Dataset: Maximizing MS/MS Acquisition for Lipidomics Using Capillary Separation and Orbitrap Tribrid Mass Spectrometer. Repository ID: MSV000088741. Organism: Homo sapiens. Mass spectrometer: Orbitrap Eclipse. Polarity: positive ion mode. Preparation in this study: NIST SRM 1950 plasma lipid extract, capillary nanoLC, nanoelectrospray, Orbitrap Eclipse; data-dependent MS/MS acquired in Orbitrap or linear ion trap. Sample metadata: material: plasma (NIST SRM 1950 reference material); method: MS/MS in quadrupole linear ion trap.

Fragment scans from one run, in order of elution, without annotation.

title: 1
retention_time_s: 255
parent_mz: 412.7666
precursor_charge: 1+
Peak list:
58.0340 [35%]
69.9751 [25%]
85.0430 [20%]
111.1021 [41%]
123.1061 [100%]
170.9140 [36%]
194.2010 [26%]
202.0070 [95%]
210.2400 [42%]
259.8451 [28%]
282.2000 [34%]
283.8331 [38%]
299.1410 [20%]
312.8150 [78%]
316.9720 [27%]
326.0391 [84%]
334.7060 [31%]
345.1031 [30%]

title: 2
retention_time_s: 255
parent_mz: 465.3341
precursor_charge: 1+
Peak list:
72.9280 [25%]
90.9911 [36%]
92.0271 [22%]
102.0410 [27%]
149.1460 [19%]
233.0560 [18%]
335.9370 [17%]
337.1750 [19%]
341.9860 [17%]
343.2430 [19%]
344.0081 [43%]
361.0821 [42%]
361.8970 [100%]
397.2281 [17%]
429.3820 [16%]
432.0920 [44%]
432.5260 [41%]
448.2140 [17%]

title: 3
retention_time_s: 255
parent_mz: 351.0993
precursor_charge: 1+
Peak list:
59.0221 [10%]
81.0680 [8%]
90.9570 [14%]
101.0560 [49%]
117.0211 [6%]
122.9510 [6%]
147.0290 [5%]
165.0740 [6%]
171.2031 [5%]
173.0841 [6%]
199.8901 [7%]
209.2530 [7%]
209.9460 [15%]
228.0710 [100%]
231.0131 [10%]
237.1360 [4%]
253.0990 [5%]
277.1381 [5%]

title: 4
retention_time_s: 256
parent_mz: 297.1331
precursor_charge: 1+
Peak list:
54.9630 [17%]
57.0001 [10%]
68.9260 [5%]
73.0130 [22%]
73.9730 [5%]
74.9590 [5%]
80.9630 [6%]
83.0450 [5%]
85.0791 [6%]
91.0731 [23%]
92.9751 [8%]
97.0920 [5%]
225.0800 [36%]
226.0580 [12%]
226.9881 [100%]
229.0250 [15%]
280.9480 [7%]
283.1620 [6%]

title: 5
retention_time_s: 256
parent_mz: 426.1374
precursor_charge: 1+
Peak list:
58.9500 [9%]
87.0650 [12%]
90.9481 [8%]
101.0421 [43%]
102.1280 [14%]
111.1290 [7%]
210.2660 [17%]
221.8911 [11%]
227.1690 [15%]
229.0220 [100%]
230.8620 [8%]
236.9950 [7%]
271.0740 [64%]
288.8761 [8%]
289.9561 [11%]
329.7710 [12%]
349.0920 [17%]
366.0540 [10%]

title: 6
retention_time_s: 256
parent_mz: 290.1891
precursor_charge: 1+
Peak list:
56.9751 [36%]
72.9850 [33%]
79.9980 [32%]
81.0411 [40%]
84.9971 [55%]
90.8790 [64%]
99.0850 [54%]
99.9651 [54%]
102.0710 [61%]
121.9410 [32%]
122.9430 [45%]
145.1120 [100%]
171.2070 [30%]
181.9920 [36%]
201.9280 [59%]
227.0460 [30%]
236.2360 [48%]
242.2530 [31%]

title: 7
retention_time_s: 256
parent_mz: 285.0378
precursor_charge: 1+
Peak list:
54.8930 [37%]
56.9421 [28%]
84.1090 [47%]
85.0070 [41%]
88.0280 [46%]
89.0270 [23%]
99.0100 [83%]
125.0190 [21%]
142.0111 [72%]
143.0260 [55%]
144.1210 [83%]
159.8730 [59%]
160.8231 [20%]
169.9100 [20%]
226.1001 [19%]
243.9851 [40%]
267.0590 [21%]
268.8940 [100%]

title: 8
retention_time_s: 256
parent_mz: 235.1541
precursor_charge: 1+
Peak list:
56.9860 [100%]
68.9850 [5%]
80.9820 [8%]
86.0750 [9%]
95.0770 [8%]
101.0260 [4%]
102.1030 [10%]
107.0470 [4%]
109.0850 [4%]
112.0001 [4%]
121.1310 [5%]
123.0630 [15%]
147.1310 [4%]
161.0710 [5%]
179.1320 [94%]
217.1140 [7%]
218.0871 [5%]
218.9860 [3%]

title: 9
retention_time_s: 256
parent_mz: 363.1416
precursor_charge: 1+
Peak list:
56.9520 [27%]
57.9510 [3%]
90.9180 [18%]
98.9850 [3%]
102.0510 [7%]
123.1140 [6%]
140.0961 [2%]
149.0150 [100%]
158.8730 [16%]
190.9520 [2%]
202.1330 [6%]
212.0390 [3%]
226.8700 [2%]
248.9731 [2%]
251.0210 [4%]
259.0630 [2%]
313.2110 [10%]
345.2780 [5%]

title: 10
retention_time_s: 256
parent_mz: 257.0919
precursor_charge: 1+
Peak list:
54.9690 [20%]
56.9770 [54%]
66.8970 [18%]
81.1151 [59%]
83.0781 [18%]
84.0390 [17%]
95.0610 [17%]
97.0151 [16%]
102.1080 [100%]
105.0800 [18%]
123.0751 [61%]
133.1311 [16%]
135.9471 [25%]
142.1680 [22%]
143.0850 [34%]
193.0310 [49%]
199.0241 [17%]
202.0310 [62%]

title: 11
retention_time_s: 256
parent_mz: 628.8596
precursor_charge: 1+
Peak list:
90.9800 [20%]
158.8031 [9%]
221.0681 [18%]
226.9471 [8%]
282.8080 [6%]
288.7940 [100%]
298.9290 [5%]
315.1561 [5%]
356.1780 [5%]
357.0041 [8%]
379.4211 [6%]
424.9310 [5%]
432.3380 [11%]
434.7271 [5%]
462.2241 [5%]
492.8961 [9%]
570.2820 [6%]
610.6241 [9%]

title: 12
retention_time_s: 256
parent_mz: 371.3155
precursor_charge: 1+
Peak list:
73.0301 [87%]
74.9540 [15%]
91.0270 [94%]
91.9690 [17%]
100.9740 [15%]
111.0890 [32%]
112.0861 [18%]
129.0610 [47%]
130.0711 [21%]
148.9841 [26%]
168.9221 [16%]
284.8270 [15%]
285.1630 [28%]
286.9750 [100%]
301.0240 [15%]
303.0540 [16%]
355.0580 [29%]
356.9980 [49%]

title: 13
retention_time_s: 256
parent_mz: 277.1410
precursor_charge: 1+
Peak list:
56.9540 [25%]
98.9750 [6%]
109.0721 [6%]
133.1310 [10%]
135.1341 [10%]
147.0580 [7%]
157.0020 [44%]
159.0240 [34%]
171.0511 [20%]
173.2101 [9%]
177.1021 [11%]
179.1160 [7%]
185.0911 [6%]
200.9841 [7%]
203.1471 [6%]
221.1570 [24%]
235.1800 [100%]
259.2510 [19%]

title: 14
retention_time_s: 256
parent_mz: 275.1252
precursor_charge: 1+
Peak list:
56.9370 [45%]
68.9940 [42%]
70.9860 [48%]
81.0521 [70%]
93.0330 [41%]
95.0960 [100%]
109.0521 [87%]
121.0181 [76%]
123.1390 [38%]
135.1050 [65%]
144.9121 [43%]
149.0511 [68%]
156.0620 [33%]
163.0410 [62%]
173.1130 [48%]
189.0760 [33%]
199.2471 [63%]
257.0920 [81%]

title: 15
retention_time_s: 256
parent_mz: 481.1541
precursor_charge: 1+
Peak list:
71.0470 [49%]
88.0070 [40%]
223.9231 [46%]
224.9991 [58%]
225.9120 [40%]
240.1211 [88%]
241.9760 [60%]
283.9130 [41%]
298.1001 [41%]
299.8720 [48%]
300.9810 [100%]
302.8640 [52%]
345.2730 [46%]
357.9641 [57%]
358.8310 [52%]
374.1420 [56%]
445.2330 [59%]
462.9861 [50%]

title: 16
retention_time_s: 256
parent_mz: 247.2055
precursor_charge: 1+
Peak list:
56.8951 [22%]
68.9920 [22%]
83.1201 [14%]
100.1400 [16%]
109.0230 [15%]
111.0920 [25%]
115.0680 [23%]
123.0870 [14%]
129.1060 [15%]
131.0791 [19%]
133.0400 [18%]
145.1210 [15%]
147.0910 [15%]
163.1960 [14%]
174.9420 [31%]
219.2170 [41%]
224.0490 [100%]
229.0670 [46%]

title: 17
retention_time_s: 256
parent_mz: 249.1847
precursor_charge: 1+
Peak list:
54.9610 [41%]
56.9790 [59%]
58.0140 [42%]
58.9730 [100%]
81.0630 [73%]
84.0591 [58%]
91.0180 [29%]
98.9790 [64%]
100.9080 [50%]
105.0401 [36%]
124.1290 [25%]
161.0011 [54%]
162.0240 [56%]
194.0600 [64%]
202.1100 [43%]
203.9590 [26%]
222.1120 [27%]
232.1630 [79%]

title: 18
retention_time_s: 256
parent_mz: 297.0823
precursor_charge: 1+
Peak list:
54.9580 [21%]
56.9780 [32%]
67.0570 [9%]
81.0790 [10%]
83.0340 [11%]
95.1190 [11%]
108.9301 [12%]
111.0591 [14%]
119.0311 [9%]
125.0651 [8%]
142.1241 [11%]
210.9810 [10%]
226.9820 [16%]
229.0271 [17%]
230.9780 [11%]
264.9720 [11%]
281.0470 [100%]
283.0440 [62%]

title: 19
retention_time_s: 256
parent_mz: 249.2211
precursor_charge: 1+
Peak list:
56.9760 [47%]
59.0450 [22%]
93.0741 [17%]
96.9980 [12%]
107.0321 [12%]
108.9400 [16%]
116.9930 [12%]
118.0381 [38%]
121.0510 [16%]
133.0531 [12%]
137.0891 [26%]
145.0920 [13%]
147.0191 [12%]
161.1040 [99%]
175.0020 [14%]
189.0910 [15%]
193.1140 [100%]
231.0980 [27%]

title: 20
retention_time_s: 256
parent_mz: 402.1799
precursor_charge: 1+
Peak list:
72.9861 [15%]
91.0200 [12%]
98.9940 [100%]
100.0000 [33%]
148.9061 [21%]
149.9530 [14%]
167.0540 [27%]
171.0970 [18%]
221.0610 [33%]
222.0741 [42%]
225.0460 [73%]
226.0011 [91%]
239.0950 [41%]
240.0400 [64%]
295.1010 [23%]
296.0821 [70%]
300.0280 [32%]
314.1300 [30%]

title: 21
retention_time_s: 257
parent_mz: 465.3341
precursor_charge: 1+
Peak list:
187.8480 [27%]
223.2160 [91%]
224.8920 [37%]
244.9050 [37%]
276.0181 [45%]
281.7780 [27%]
336.2090 [29%]
336.9820 [32%]
337.9171 [44%]
338.2220 [36%]
344.2560 [36%]
344.8751 [84%]
359.7940 [40%]
360.9651 [100%]
362.1541 [65%]
362.9130 [81%]
393.1041 [44%]
433.1100 [57%]

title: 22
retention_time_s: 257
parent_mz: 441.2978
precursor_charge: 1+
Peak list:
84.0461 [2%]
98.9361 [100%]
102.0841 [12%]
123.0620 [5%]
127.0760 [3%]
140.1690 [6%]
153.0061 [2%]
180.9060 [3%]
184.0531 [4%]
199.0940 [2%]
258.3070 [2%]
302.2841 [3%]
315.0690 [3%]
334.8741 [3%]
341.2340 [4%]
352.1180 [35%]
352.7430 [2%]
380.3170 [2%]

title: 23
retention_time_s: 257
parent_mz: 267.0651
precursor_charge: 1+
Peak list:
56.9571 [25%]
68.9470 [17%]
84.9301 [100%]
95.1100 [20%]
97.0580 [19%]
99.0420 [20%]
102.9690 [21%]
109.0960 [18%]
119.0280 [10%]
120.9990 [12%]
123.0091 [13%]
137.1380 [11%]
149.0870 [14%]
150.9500 [14%]
179.0320 [10%]
226.1180 [30%]
244.0231 [65%]
249.1530 [38%]

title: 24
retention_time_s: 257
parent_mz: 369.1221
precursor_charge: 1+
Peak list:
56.9680 [21%]
71.0010 [21%]
73.0130 [71%]
74.0460 [23%]
91.0430 [67%]
100.9900 [35%]
102.0860 [20%]
111.0760 [54%]
111.9731 [21%]
129.0670 [79%]
130.0390 [27%]
146.9980 [37%]
150.0421 [26%]
284.8540 [20%]
285.9850 [100%]
300.0870 [21%]
301.9700 [37%]
356.0960 [56%]

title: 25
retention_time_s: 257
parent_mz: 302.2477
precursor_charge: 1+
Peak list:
54.9090 [7%]
56.9690 [5%]
81.0730 [5%]
85.0421 [4%]
95.0750 [4%]
98.9751 [100%]
102.1011 [48%]
109.0740 [3%]
117.0721 [3%]
123.0571 [20%]
128.0450 [4%]
141.0090 [6%]
162.0770 [8%]
163.0701 [4%]
202.0250 [13%]
212.8800 [4%]
213.2370 [7%]
284.1181 [3%]

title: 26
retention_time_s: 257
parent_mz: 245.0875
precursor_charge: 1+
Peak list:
56.0090 [21%]
57.0821 [17%]
83.0220 [40%]
84.0850 [74%]
84.9081 [45%]
86.1020 [26%]
99.0221 [69%]
102.0621 [16%]
115.1440 [18%]
140.0741 [18%]
145.1020 [22%]
160.9720 [57%]
162.9651 [65%]
171.0470 [17%]
204.0890 [73%]
217.0490 [36%]
222.1010 [100%]
227.1750 [18%]

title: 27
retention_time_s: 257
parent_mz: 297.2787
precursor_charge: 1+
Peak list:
54.9500 [26%]
56.9771 [17%]
69.0040 [7%]
71.0200 [12%]
73.0160 [28%]
74.0700 [5%]
74.9980 [7%]
81.0400 [14%]
83.0531 [9%]
91.0130 [32%]
93.0841 [7%]
97.1340 [6%]
225.0850 [38%]
226.0180 [18%]
227.0621 [100%]
229.0860 [18%]
281.2550 [5%]
283.0010 [13%]

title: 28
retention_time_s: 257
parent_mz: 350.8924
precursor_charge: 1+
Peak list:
90.8781 [45%]
101.0430 [39%]
123.0340 [6%]
142.8920 [6%]
147.1590 [7%]
182.1230 [10%]
187.0920 [9%]
193.0081 [6%]
200.1080 [9%]
202.0170 [8%]
210.1640 [6%]
214.1520 [8%]
218.1250 [6%]
220.9040 [8%]
228.0390 [100%]
238.2301 [7%]
241.0441 [10%]
332.9771 [11%]

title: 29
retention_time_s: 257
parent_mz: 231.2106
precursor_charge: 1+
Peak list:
56.9290 [100%]
82.9970 [62%]
84.9630 [74%]
100.1240 [47%]
104.9820 [44%]
109.0700 [69%]
119.0820 [96%]
121.0710 [50%]
123.1110 [59%]
135.0780 [69%]
144.9281 [45%]
146.9060 [57%]
149.0331 [99%]
160.9840 [59%]
171.0231 [76%]
174.8521 [78%]
192.8290 [58%]
213.0750 [51%]

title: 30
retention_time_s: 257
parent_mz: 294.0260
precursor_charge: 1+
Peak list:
56.9261 [2%]
73.0001 [11%]
81.0841 [2%]
91.0151 [32%]
93.0560 [1%]
102.0250 [1%]
123.0900 [2%]
202.1250 [1%]
216.1990 [1%]
224.9841 [100%]
227.0231 [16%]
228.9000 [1%]

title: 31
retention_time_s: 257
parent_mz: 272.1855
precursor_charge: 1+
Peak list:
56.9880 [95%]
83.0550 [46%]
95.0250 [73%]
104.0081 [100%]
109.0090 [53%]
111.1080 [85%]
119.1080 [58%]
123.1011 [98%]
125.0271 [50%]
142.9861 [85%]
152.9980 [45%]
158.9530 [45%]
163.9761 [61%]
172.0041 [50%]
194.0640 [59%]
202.1771 [47%]
226.1021 [45%]
254.2480 [76%]

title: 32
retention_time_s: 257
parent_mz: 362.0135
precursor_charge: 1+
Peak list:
90.9890 [100%]
99.0751 [15%]
102.0900 [22%]
134.9750 [16%]
163.1571 [7%]
171.9480 [9%]
202.1420 [8%]
212.2341 [12%]
226.0481 [14%]
227.9840 [9%]
231.8140 [19%]
275.0650 [13%]
303.7770 [8%]
320.9521 [9%]
327.0851 [9%]
344.0511 [14%]
345.0020 [11%]
362.0091 [56%]

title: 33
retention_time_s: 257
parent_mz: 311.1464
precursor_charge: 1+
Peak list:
56.9050 [6%]
58.9340 [2%]
73.0410 [18%]
83.0410 [3%]
90.9781 [14%]
97.1161 [2%]
101.0530 [2%]
106.8800 [2%]
109.1000 [2%]
111.0700 [2%]
153.0041 [2%]
221.1240 [78%]
225.0201 [38%]
226.9890 [7%]
229.1270 [2%]
237.8250 [2%]
238.9830 [100%]
293.2230 [3%]

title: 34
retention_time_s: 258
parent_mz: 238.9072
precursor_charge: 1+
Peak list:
56.9701 [10%]
58.9840 [5%]
72.9591 [42%]
85.0460 [5%]
91.0881 [58%]
93.0501 [4%]
95.0090 [9%]
105.0090 [13%]
109.1450 [4%]
119.0051 [4%]
123.0410 [12%]
148.9650 [5%]
164.9010 [6%]
178.9600 [4%]
183.1450 [4%]
203.2031 [5%]
210.9761 [4%]
221.1190 [100%]

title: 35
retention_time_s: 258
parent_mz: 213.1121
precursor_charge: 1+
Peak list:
56.9690 [51%]
68.9780 [100%]
71.0520 [21%]
81.0971 [26%]
82.9960 [19%]
97.0630 [23%]
99.0060 [70%]
107.0340 [20%]
111.1030 [27%]
121.0830 [22%]
125.1540 [24%]
125.9900 [15%]
135.1181 [17%]
141.1040 [41%]
152.9610 [15%]
157.0101 [34%]
185.1740 [20%]
194.9531 [19%]

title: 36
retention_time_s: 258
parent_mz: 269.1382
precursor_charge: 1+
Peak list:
54.9220 [46%]
55.9031 [13%]
57.0350 [40%]
68.9150 [6%]
70.9771 [22%]
81.0460 [13%]
82.9951 [7%]
97.1271 [7%]
99.0180 [100%]
99.9690 [75%]
109.0221 [8%]
123.0310 [7%]
135.1270 [7%]
193.1420 [6%]
196.0520 [9%]
211.1580 [5%]
213.0061 [5%]
241.9550 [8%]

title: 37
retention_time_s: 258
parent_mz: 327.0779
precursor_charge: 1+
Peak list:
57.0470 [11%]
71.0070 [4%]
73.0700 [8%]
91.0050 [12%]
99.0151 [21%]
123.1000 [5%]
153.0750 [8%]
153.9280 [7%]
171.1541 [7%]
174.9971 [4%]
202.2020 [7%]
221.0641 [79%]
225.0390 [39%]
227.0710 [9%]
238.2970 [7%]
238.9230 [100%]
251.8430 [5%]
309.9620 [5%]

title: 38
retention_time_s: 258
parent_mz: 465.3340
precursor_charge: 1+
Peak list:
102.1291 [40%]
123.1220 [31%]
150.9450 [31%]
184.0001 [67%]
223.8291 [32%]
231.1830 [49%]
326.0460 [29%]
327.6510 [45%]
328.8370 [100%]
331.1091 [32%]
362.9491 [80%]
370.8760 [38%]
385.2680 [42%]
389.0380 [30%]
407.0920 [90%]
411.1250 [63%]
411.4670 [28%]
449.2470 [87%]

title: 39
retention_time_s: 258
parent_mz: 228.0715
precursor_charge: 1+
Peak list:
54.9481 [100%]
55.9850 [53%]
56.9940 [19%]
59.9220 [30%]
69.0970 [12%]
72.9270 [14%]
81.0281 [9%]
83.0960 [51%]
84.0490 [43%]
84.9710 [16%]
88.1000 [15%]
95.1010 [21%]
108.0851 [11%]
109.1361 [13%]
110.0321 [9%]
199.9870 [28%]
210.0840 [20%]
218.0710 [15%]

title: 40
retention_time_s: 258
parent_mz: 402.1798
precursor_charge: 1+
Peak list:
56.9781 [23%]
70.9350 [30%]
148.9061 [82%]
221.1310 [24%]
222.0990 [20%]
223.0890 [38%]
223.8550 [20%]
224.9700 [42%]
226.1290 [89%]
226.9061 [63%]
228.0200 [95%]
240.0320 [34%]
241.0731 [34%]
242.0300 [33%]
297.0600 [30%]
298.0510 [100%]
302.0381 [24%]
316.1581 [23%]

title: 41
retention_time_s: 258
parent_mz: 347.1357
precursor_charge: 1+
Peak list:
57.0231 [21%]
80.9080 [25%]
102.0070 [20%]
108.0541 [100%]
124.1090 [15%]
176.9551 [15%]
184.9100 [15%]
189.0211 [17%]
205.9720 [19%]
223.9341 [68%]
228.8700 [15%]
246.2031 [20%]
247.1900 [28%]
256.7140 [15%]
258.7970 [18%]
292.9220 [17%]
305.2380 [19%]
329.2020 [44%]

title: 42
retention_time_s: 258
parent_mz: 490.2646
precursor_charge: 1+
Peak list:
73.0620 [11%]
99.0110 [100%]
102.0360 [23%]
133.0451 [9%]
179.0191 [12%]
224.8510 [10%]
246.1600 [12%]
272.1521 [13%]
281.1120 [9%]
294.1490 [15%]
328.2730 [9%]
354.2291 [10%]
358.3420 [12%]
371.2010 [11%]
390.2171 [29%]
416.0000 [14%]
432.3071 [10%]
472.7950 [12%]

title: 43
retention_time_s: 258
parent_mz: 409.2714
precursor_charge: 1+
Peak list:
57.0151 [10%]
71.0510 [6%]
84.9130 [6%]
111.0890 [5%]
125.1670 [5%]
177.1590 [5%]
193.0991 [9%]
222.9361 [7%]
227.0070 [7%]
228.9810 [100%]
271.0240 [68%]
289.0400 [5%]
352.2400 [5%]
363.2100 [7%]
364.3521 [7%]
390.9300 [6%]
391.2500 [6%]
407.3420 [6%]

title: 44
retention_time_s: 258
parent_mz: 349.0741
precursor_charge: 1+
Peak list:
56.9600 [35%]
69.0751 [9%]
81.0430 [8%]
82.9961 [7%]
85.0370 [7%]
89.0530 [7%]
91.0760 [9%]
98.9990 [8%]
113.9081 [7%]
119.0650 [10%]
147.0490 [100%]
148.8890 [22%]
212.9200 [9%]
228.7380 [55%]
229.1151 [36%]
271.1650 [9%]
313.1170 [9%]
331.2111 [11%]

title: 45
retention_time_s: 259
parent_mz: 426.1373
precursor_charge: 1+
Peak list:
71.0731 [11%]
81.0400 [2%]
95.0811 [1%]
97.0810 [2%]
121.0510 [11%]
131.0620 [1%]
139.1490 [28%]
149.0250 [2%]
157.0700 [2%]
167.0660 [2%]
185.1131 [18%]
203.0830 [100%]

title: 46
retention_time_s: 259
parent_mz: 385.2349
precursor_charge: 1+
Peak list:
73.0640 [16%]
91.0670 [15%]
99.0441 [7%]
102.0590 [20%]
123.1180 [6%]
148.9821 [18%]
166.9731 [15%]
184.1951 [5%]
202.1210 [7%]
221.0540 [37%]
225.1300 [100%]
227.0891 [15%]
239.0670 [44%]
280.9641 [6%]
295.0950 [13%]
298.9890 [22%]
313.0410 [4%]
335.3361 [12%]

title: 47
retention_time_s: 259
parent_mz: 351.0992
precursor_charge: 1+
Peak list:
55.0380 [24%]
57.0181 [33%]
80.9870 [26%]
90.8700 [29%]
93.0760 [19%]
95.0671 [18%]
99.0250 [100%]
100.0250 [30%]
102.0040 [36%]
111.0680 [17%]
123.0561 [35%]
148.8651 [34%]
200.8191 [14%]
207.2530 [17%]
217.1171 [19%]
229.8330 [22%]
230.2180 [15%]
335.1540 [22%]

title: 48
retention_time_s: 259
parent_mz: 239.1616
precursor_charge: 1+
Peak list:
44.9121 [23%]
56.9781 [29%]
60.0461 [20%]
72.9640 [27%]
85.9941 [100%]
91.0100 [45%]
92.0060 [12%]
98.9290 [45%]
104.1000 [25%]
105.0651 [13%]
116.9260 [19%]
124.9650 [76%]
126.0220 [12%]
155.9801 [17%]
157.9250 [18%]
184.0950 [59%]
213.9340 [14%]
221.9160 [97%]

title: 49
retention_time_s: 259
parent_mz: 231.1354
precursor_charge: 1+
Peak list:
56.9690 [100%]
69.0570 [45%]
93.0700 [36%]
97.1210 [40%]
99.9291 [38%]
107.0500 [47%]
120.9850 [55%]
122.9051 [49%]
128.9910 [43%]
135.0670 [41%]
142.9920 [38%]
156.9031 [36%]
175.1181 [62%]
185.0221 [74%]
189.1531 [60%]
192.8970 [63%]
203.2370 [51%]
212.9250 [49%]

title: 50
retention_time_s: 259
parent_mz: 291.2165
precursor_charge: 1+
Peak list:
56.9700 [9%]
58.9800 [14%]
71.0380 [5%]
81.0520 [9%]
84.0220 [7%]
91.0261 [6%]
95.0590 [9%]
99.0020 [5%]
100.9890 [100%]
102.0390 [26%]
123.0740 [27%]
145.1401 [9%]
149.0030 [17%]
163.1341 [5%]
193.2350 [7%]
202.1380 [32%]
205.1560 [4%]
256.9520 [4%]

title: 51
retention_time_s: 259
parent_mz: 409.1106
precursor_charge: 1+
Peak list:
83.0160 [9%]
228.9910 [100%]
230.0070 [90%]
233.0470 [8%]
235.9940 [8%]
247.1251 [9%]
270.7531 [14%]
271.1750 [23%]
271.9580 [83%]
272.9310 [7%]
289.1901 [11%]
319.0650 [8%]
328.9360 [8%]
334.0200 [9%]
342.8090 [11%]
350.1441 [13%]
376.1780 [7%]
392.3350 [8%]

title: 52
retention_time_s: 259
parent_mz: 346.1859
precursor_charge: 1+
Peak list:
56.8971 [8%]
61.9170 [7%]
81.0550 [7%]
83.9910 [11%]
85.0360 [9%]
87.0470 [11%]
99.1220 [32%]
102.0800 [100%]
108.1060 [23%]
123.1040 [35%]
144.9130 [19%]
184.2211 [11%]
205.0050 [11%]
206.0831 [15%]
221.9760 [15%]
223.0310 [20%]
246.1970 [87%]
318.0771 [7%]

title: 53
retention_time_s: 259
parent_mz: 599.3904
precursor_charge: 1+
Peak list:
84.0320 [6%]
102.0500 [12%]
123.1270 [7%]
184.1211 [36%]
215.8060 [2%]
216.1470 [30%]
255.3051 [2%]
285.0620 [6%]
298.0901 [31%]
302.1611 [7%]
385.2150 [15%]
385.6550 [2%]
424.0261 [2%]
459.2600 [6%]
475.9061 [2%]
499.2640 [10%]
581.2701 [2%]
599.3900 [100%]

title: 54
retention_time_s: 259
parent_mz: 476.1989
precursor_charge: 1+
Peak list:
149.0200 [91%]
149.8471 [32%]
168.1250 [34%]
222.9930 [38%]
224.1411 [41%]
225.1200 [43%]
226.0401 [34%]
226.9760 [100%]
241.0910 [60%]
242.1180 [42%]
296.0771 [37%]
298.0300 [51%]
299.0390 [41%]
300.1891 [33%]
301.7120 [32%]
315.0360 [30%]
371.1511 [44%]
372.2120 [83%]

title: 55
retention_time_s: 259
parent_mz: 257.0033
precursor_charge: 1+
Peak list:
56.9560 [53%]
61.9890 [12%]
81.0540 [40%]
84.0720 [20%]
85.0761 [39%]
95.1090 [19%]
98.9290 [12%]
102.1070 [100%]
108.0181 [26%]
123.1210 [73%]
124.9560 [13%]
136.0261 [22%]
142.0730 [18%]
143.0930 [37%]
144.9501 [17%]
155.9470 [12%]
193.0350 [17%]
202.0930 [37%]

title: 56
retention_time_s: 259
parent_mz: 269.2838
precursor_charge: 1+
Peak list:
56.9660 [6%]
68.9680 [2%]
71.0030 [2%]
81.0780 [6%]
84.9940 [1%]
95.0391 [2%]
97.1081 [2%]
99.0431 [100%]
107.1401 [1%]
111.0680 [2%]
124.9510 [2%]
135.0941 [2%]
137.1790 [1%]
139.0700 [1%]
209.1250 [1%]
213.2111 [1%]
251.1431 [1%]

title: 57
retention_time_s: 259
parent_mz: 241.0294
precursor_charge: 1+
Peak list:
56.9061 [10%]
58.0680 [15%]
71.9860 [7%]
86.0780 [64%]
88.0650 [9%]
102.1411 [14%]
114.0930 [34%]
125.9840 [78%]
149.9530 [10%]
157.9490 [100%]
160.0250 [39%]
175.9091 [55%]
184.0560 [10%]
200.1230 [12%]
213.9430 [16%]
216.0460 [69%]
224.1581 [12%]
233.8580 [8%]

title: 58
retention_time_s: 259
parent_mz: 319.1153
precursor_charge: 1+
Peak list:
57.0590 [9%]
71.1040 [9%]
74.9730 [15%]
89.0070 [8%]
91.0381 [19%]
97.0430 [9%]
98.9591 [100%]
113.1061 [13%]
123.0250 [7%]
135.1710 [13%]
148.8721 [7%]
158.9631 [11%]
164.9670 [8%]
208.9970 [12%]
224.9940 [6%]
245.2111 [10%]
263.1320 [8%]
301.1030 [8%]

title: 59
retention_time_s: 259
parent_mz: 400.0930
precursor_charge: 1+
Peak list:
54.9210 [38%]
57.0310 [47%]
57.9220 [28%]
88.0460 [40%]
98.8821 [30%]
100.9441 [53%]
101.9700 [40%]
110.9570 [58%]
120.9101 [35%]
123.0720 [43%]
128.8811 [100%]
197.2411 [38%]
199.0640 [87%]
214.1361 [69%]
215.0951 [59%]
241.0250 [36%]
259.0511 [56%]
300.2811 [35%]

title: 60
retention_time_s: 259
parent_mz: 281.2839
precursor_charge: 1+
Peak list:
56.9200 [38%]
69.0190 [16%]
70.9560 [10%]
72.9201 [49%]
80.9571 [16%]
91.0270 [55%]
95.0770 [17%]
107.0380 [9%]
109.0470 [15%]
110.9420 [9%]
134.9870 [11%]
148.9111 [12%]
168.9840 [12%]
183.1980 [11%]
263.2570 [16%]
264.8051 [13%]
265.1080 [60%]
266.9561 [100%]

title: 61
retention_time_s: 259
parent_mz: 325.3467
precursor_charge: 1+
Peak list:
56.9350 [100%]
66.9480 [19%]
68.9021 [36%]
71.0370 [32%]
81.0150 [17%]
85.0400 [42%]
86.0790 [33%]
95.1290 [21%]
109.0370 [17%]
111.0420 [43%]
123.0920 [19%]
129.0341 [16%]
144.9851 [21%]
153.0710 [16%]
164.7950 [16%]
195.0480 [30%]
201.9850 [16%]
253.2661 [16%]

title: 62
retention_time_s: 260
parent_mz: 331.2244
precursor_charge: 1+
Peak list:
55.0360 [13%]
57.0250 [4%]
72.9400 [5%]
85.0160 [4%]
91.0800 [12%]
99.0041 [100%]
100.9970 [5%]
108.0170 [31%]
117.0351 [6%]
149.0310 [5%]
161.1010 [5%]
174.9280 [8%]
177.0250 [7%]
189.0620 [4%]
194.9300 [4%]
238.2411 [5%]
270.8590 [8%]
271.2180 [4%]

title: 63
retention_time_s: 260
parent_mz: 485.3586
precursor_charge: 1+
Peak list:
102.0570 [100%]
141.8251 [20%]
184.1241 [93%]
185.0380 [53%]
186.2020 [43%]
213.2271 [28%]
227.1681 [25%]
273.1450 [25%]
303.0141 [19%]
311.1790 [15%]
335.7780 [20%]
342.9621 [18%]
357.1820 [25%]
385.4460 [19%]
387.3560 [31%]
406.9440 [15%]
414.8580 [14%]
450.3340 [29%]

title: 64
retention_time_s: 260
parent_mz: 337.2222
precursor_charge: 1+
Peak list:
58.9470 [19%]
87.0530 [100%]
95.1020 [17%]
100.9891 [17%]
102.0941 [83%]
122.9170 [27%]
128.0941 [21%]
151.1050 [16%]
180.8560 [19%]
193.0140 [18%]
199.1290 [16%]
214.1161 [18%]
215.1240 [26%]
235.0181 [18%]
277.0171 [16%]
279.0980 [16%]
309.1640 [15%]
319.3630 [23%]

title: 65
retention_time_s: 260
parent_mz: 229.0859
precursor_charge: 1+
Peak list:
55.0331 [8%]
57.0270 [3%]
69.0090 [16%]
73.0370 [3%]
80.9930 [2%]
82.9570 [4%]
88.0330 [7%]
95.0750 [3%]
100.1060 [100%]
105.0450 [2%]
108.0581 [14%]
109.0960 [5%]
114.0060 [11%]
115.0500 [6%]
142.0700 [3%]
151.0300 [5%]
201.0970 [3%]
210.9700 [4%]

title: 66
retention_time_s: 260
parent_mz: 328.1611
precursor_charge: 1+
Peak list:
56.9131 [2%]
71.0290 [2%]
98.9830 [100%]
125.0831 [3%]
129.0620 [5%]
174.9450 [9%]
176.8901 [6%]
177.2180 [2%]
185.0550 [2%]
187.1110 [5%]
221.0640 [3%]
222.1780 [9%]
225.0200 [2%]
238.8480 [3%]
239.1660 [5%]
239.9290 [11%]
254.9081 [2%]
286.9940 [2%]

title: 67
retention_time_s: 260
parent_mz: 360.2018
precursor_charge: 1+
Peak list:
55.0390 [12%]
56.9560 [12%]
68.8870 [10%]
82.8871 [14%]
91.0140 [10%]
99.0810 [97%]
99.9940 [41%]
101.0460 [20%]
102.0660 [18%]
105.0310 [17%]
109.0230 [13%]
114.9410 [18%]
142.0270 [21%]
163.0990 [100%]
220.0460 [9%]
270.1601 [9%]
270.9260 [11%]
345.8940 [9%]

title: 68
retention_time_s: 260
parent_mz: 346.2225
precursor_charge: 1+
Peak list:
57.0180 [23%]
80.8890 [23%]
91.0701 [27%]
98.9431 [38%]
101.9680 [100%]
108.0731 [82%]
109.0991 [46%]
121.0140 [38%]
123.0981 [42%]
145.0010 [23%]
224.0840 [89%]
247.1551 [25%]
287.2320 [32%]
290.9840 [28%]
300.9610 [22%]
311.1960 [25%]
328.9440 [26%]
329.3050 [24%]

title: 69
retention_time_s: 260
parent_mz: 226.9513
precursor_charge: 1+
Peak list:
54.8951 [100%]
57.0031 [3%]
69.0810 [2%]
73.0291 [20%]
83.1090 [54%]
84.9181 [13%]
85.9630 [3%]
90.9491 [12%]
93.0751 [1%]
95.0290 [2%]
97.1251 [1%]
102.9990 [2%]
107.0601 [2%]
109.0601 [3%]
121.0540 [3%]
123.1440 [3%]
149.1830 [1%]
209.0880 [5%]

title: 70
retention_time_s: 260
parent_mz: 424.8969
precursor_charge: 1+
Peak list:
90.9280 [51%]
98.9640 [9%]
102.0870 [4%]
151.2000 [4%]
183.9300 [3%]
220.8870 [100%]
283.0181 [4%]
283.9700 [5%]
288.8651 [36%]
299.0280 [3%]
302.2180 [4%]
344.9070 [3%]
353.2530 [3%]
356.8280 [3%]
366.8080 [3%]
376.3330 [4%]
384.4120 [5%]
385.2810 [4%]

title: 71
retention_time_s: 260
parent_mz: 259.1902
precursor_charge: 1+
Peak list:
54.9530 [41%]
56.9610 [37%]
81.0181 [26%]
98.8970 [30%]
104.8661 [31%]
109.0520 [30%]
111.1011 [80%]
127.8821 [25%]
128.8770 [33%]
138.9640 [23%]
158.9760 [87%]
166.8720 [29%]
175.1950 [25%]
203.1290 [27%]
212.8630 [39%]
213.1970 [28%]
214.9750 [100%]
217.1090 [34%]

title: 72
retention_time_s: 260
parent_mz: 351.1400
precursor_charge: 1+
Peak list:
71.0021 [4%]
90.9150 [13%]
100.9581 [53%]
109.1120 [4%]
153.0760 [5%]
178.9071 [5%]
199.9601 [9%]
210.0661 [7%]
228.1420 [100%]
228.8080 [4%]
231.1561 [7%]
239.0421 [7%]
251.0721 [6%]
282.9431 [14%]
293.0820 [4%]
304.9580 [4%]
315.2081 [5%]
333.1670 [6%]

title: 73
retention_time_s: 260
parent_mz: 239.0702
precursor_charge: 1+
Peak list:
44.9361 [25%]
56.9291 [17%]
58.8930 [10%]
72.9881 [38%]
81.0090 [8%]
85.0540 [6%]
89.0021 [24%]
91.0281 [43%]
95.0901 [13%]
104.9150 [23%]
109.0570 [10%]
123.0641 [20%]
133.1420 [14%]
148.9781 [8%]
150.9971 [6%]
162.9600 [10%]
192.9680 [8%]
221.0181 [100%]

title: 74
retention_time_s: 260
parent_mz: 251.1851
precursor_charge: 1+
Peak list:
56.9000 [85%]
58.9320 [100%]
95.0451 [20%]
99.0240 [22%]
100.9810 [52%]
148.9660 [33%]
150.0460 [37%]
163.0580 [26%]
164.0301 [23%]
179.1270 [24%]
192.9541 [19%]
196.0500 [34%]
207.0580 [15%]
208.1461 [15%]
228.7680 [18%]
229.1120 [41%]
234.1960 [32%]
235.2350 [59%]
